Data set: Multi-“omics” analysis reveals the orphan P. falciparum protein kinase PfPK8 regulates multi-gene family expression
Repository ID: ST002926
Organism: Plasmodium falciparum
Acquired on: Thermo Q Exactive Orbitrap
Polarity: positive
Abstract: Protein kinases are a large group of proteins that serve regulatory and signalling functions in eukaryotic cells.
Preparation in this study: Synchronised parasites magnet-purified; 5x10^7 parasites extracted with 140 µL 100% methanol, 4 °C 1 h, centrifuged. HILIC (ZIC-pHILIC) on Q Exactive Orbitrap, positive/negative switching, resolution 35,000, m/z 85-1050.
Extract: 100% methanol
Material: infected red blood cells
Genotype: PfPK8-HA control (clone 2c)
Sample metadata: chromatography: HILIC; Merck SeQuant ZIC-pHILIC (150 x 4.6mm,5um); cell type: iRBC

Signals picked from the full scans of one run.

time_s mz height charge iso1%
1058 210.061 1.3e6 1 7
1058 175.024 1.2e5 - -
1059 347.229 4.6e5 1 26
1060 193.034 2.0e5 - -
1060 340.805 1.6e5 - -
1063 378.058 2.5e5 - -
1064 215.016 9.8e5 1 9
1064 356.076 9.3e5 1 13
1064 230.990 3.4e5 - -
1067 340.314 2.5e5 - -
1069 606.084 6.2e5 1 23
1070 205.118 5.1e5 1 10
1070 444.031 1.4e5 - -
1071 628.065 1.8e5 1 28
1072 476.209 1.6e5 1 13
1074 464.081 9.1e5 1 17
1074 319.161 2.5e5 1 18
1074 340.327 1.2e5 - -
1075 306.093 3.4e5 - -
1075 340.305 2.9e5 - -
1075 328.075 1.2e5 - -
1076 279.158 4.8e5 - -
1078 340.216 4.4e5 2 47
1078 453.277 1.6e5 - -
1078 486.062 1.2e5 - -
1082 242.642 1.1e6 2 25
1082 262.140 2.5e5 - -
1084 446.084 2.1e5 1 22
1085 424.102 1.1e6 1 20
1091 466.113 2.8e5 1 20
1092 239.127 1.1e5 - -
1093 304.161 8.8e5 1 12
1093 340.225 3.3e5 - -
1094 276.155 4.0e5 1 15
1097 392.130 1.6e5 - -
1098 337.172 3.2e5 1 19
1098 230.139 1.8e5 - -
1098 307.213 1.3e5 2 42
1099 340.215 2.0e5 2 40
1101 340.020 3.9e5 - -
1103 506.174 1.2e5 - -
1104 344.975 1.6e5 - -
1108 340.303 4.8e5 2 41
1108 340.204 2.5e5 2 36
1108 453.410 1.7e5 - -
1110 120.966 1.5e5 - -
1110 105.029 1.1e5 - -
1114 142.948 1.7e5 - -
1115 203.007 1.2e5 - -
1119 340.215 5.0e5 - -
1119 340.315 2.0e5 2 42
1120 106.086 1.1e5 - -
1123 340.192 1.1e5 - -
1126 188.116 6.3e5 2 22
1128 375.223 2.7e5 - -
1133 321.701 4.7e5 2 32
1133 120.966 1.2e5 - -
1133 294.206 1.2e5 - -
1134 340.303 4.0e5 2 46
1134 340.204 2.7e5 2 39
1134 453.411 1.5e5 - -
1134 177.623 1.1e5 2 23
1141 348.757 1.3e5 - -
1144 340.315 2.6e5 2 39
1145 100.112 6.3e5 - -
1145 205.068 3.0e5 - -
1145 340.717 2.0e5 - -
1148 260.168 1.1e5 - -
1149 340.303 4.5e5 2 42
1149 340.205 3.3e5 - -
1149 340.327 1.1e5 - -
1155 339.753 1.1e5 3 32
1156 340.225 2.7e5 - -
1158 120.966 1.2e5 - -
1159 302.565 1.6e5 - -
1164 340.314 2.6e5 2 39
1168 340.216 4.0e5 2 39
1168 453.276 1.5e5 - -
1170 344.058 1.1e5 - -
1171 340.204 2.1e5 - -
1172 322.077 2.2e5 - -
1175 206.152 6.8e5 2 23
1175 104.100 4.9e5 - -
1175 340.224 2.8e5 - -
1175 104.096 1.6e5 - -
1178 187.126 1.4e5 - -
1179 104.098 5.4e5 - -
1179 104.113 4.5e5 - -
1180 347.249 1.2e5 - -
1181 100.076 9.3e5 - -
1181 340.294 2.0e5 2 34
1181 186.136 1.8e5 - -
1181 244.174 1.3e5 - -
1181 105.104 1.3e5 - -
1181 300.705 1.1e5 - -
1182 340.205 2.1e5 - -
1185 104.118 2.0e5 - -
1185 104.096 1.3e5 - -
1190 340.303 5.1e5 2 40
1190 217.068 3.5e5 - -
1190 340.203 2.7e5 - -
1190 453.410 1.8e5 - -
1190 234.077 1.4e5 - -
1193 216.159 2.8e5 - -
1193 104.116 2.1e5 - -
1193 347.249 1.3e5 - -
1194 340.215 5.2e5 2 41
1194 340.315 2.7e5 2 42
1194 453.276 1.9e5 - -
1194 235.173 1.7e5 - -
1195 163.075 1.6e5 - -
1195 302.565 1.5e5 - -
1195 348.756 1.4e5 - -
1195 307.213 1.3e5 - -
1199 177.623 1.2e5 - -
1199 389.254 1.1e5 - -
1200 122.071 6.0e5 - -
1201 120.966 1.4e5 - -
1201 302.899 1.3e5 - -
1205 340.304 3.5e5 2 47
1205 144.048 2.0e5 - -
1205 453.412 1.4e5 - -
1217 340.315 1.8e5 - -
1223 177.623 1.1e5 - -
1224 340.303 3.7e5 - -
1225 97.991 1.2e5 - -
1228 245.149 1.7e5 - -
1229 340.215 4.2e5 - -
1232 134.117 1.3e5 - -
1237 100.112 1.7e5 - -
1238 340.294 2.6e5 - -
1239 340.302 3.7e5 2 40
1239 340.205 2.6e5 2 41
1239 302.565 1.5e5 - -
1239 351.250 1.3e5 - -
1241 104.071 2.7e5 - -
1242 349.766 1.1e5 - -
1243 340.215 4.4e5 - -
1243 340.315 2.3e5 2 40
1243 453.275 1.4e5 - -
1243 526.873 1.1e5 - -
1244 100.112 1.6e5 - -
1245 299.711 3.2e5 - -
1245 356.757 1.1e5 - -
1254 340.303 4.0e5 - -
1254 186.136 1.5e5 2 31
1254 100.112 1.4e5 - -
1254 453.411 1.3e5 - -
1257 340.203 2.2e5 - -
1257 340.805 1.6e5 2 23
1261 340.315 1.8e5 - -
1262 369.249 7.8e5 1 17
1262 185.129 4.4e5 - -
1266 331.148 2.8e5 - -
1267 179.128 1.1e6 2 21
1267 233.042 1.2e5 - -
1271 175.144 7.5e5 1 11
1272 340.303 3.2e5 - -
1274 100.112 1.2e5 - -
1276 257.933 1.8e5 - -
1288 298.187 1.5e5 1 12
1290 189.178 1.5e5 - -
1291 189.183 1.1e5 - -
1298 123.040 4.1e5 - -
1300 100.112 1.1e5 - -
1305 302.565 1.2e5 - -
1314 246.181 1.0e6 1 12
1317 146.165 2.3e5 1 5
1317 340.225 1.9e5 - -
1318 116.071 1.1e6 1 6
1318 115.087 2.9e5 - -
1319 155.079 1.7e5 1 5
1324 252.163 4.1e5 2 21
1328 161.128 2.5e5 1 8
1329 97.991 1.5e5 - -
1329 340.225 1.2e5 - -
1332 141.051 1.2e5 - -
1338 340.304 1.3e5 - -
1339 189.135 1.8e5 - -
1344 340.216 1.5e5 2 41
1351 255.097 2.7e5 - -
1355 147.125 3.1e5 - -
1357 147.123 3.5e5 - -
1357 267.060 1.2e5 - -
1358 147.100 7.0e5 1 7
1358 147.129 3.7e5 - -
1358 340.216 1.3e5 - -
1358 130.077 1.1e5 - -
1359 226.086 1.4e5 - -
1360 331.164 1.8e5 1 21
1360 337.184 1.3e5 - -
1361 315.187 4.5e5 1 31
1361 315.201 4.4e5 1 12
1361 129.102 3.4e5 1 10
1361 210.109 3.3e5 - -
1361 148.110 2.7e5 - -
1361 191.077 2.6e5 - -
1361 477.271 1.7e5 1 20
1361 413.166 1.5e5 - -
1361 483.275 1.2e5 1 52
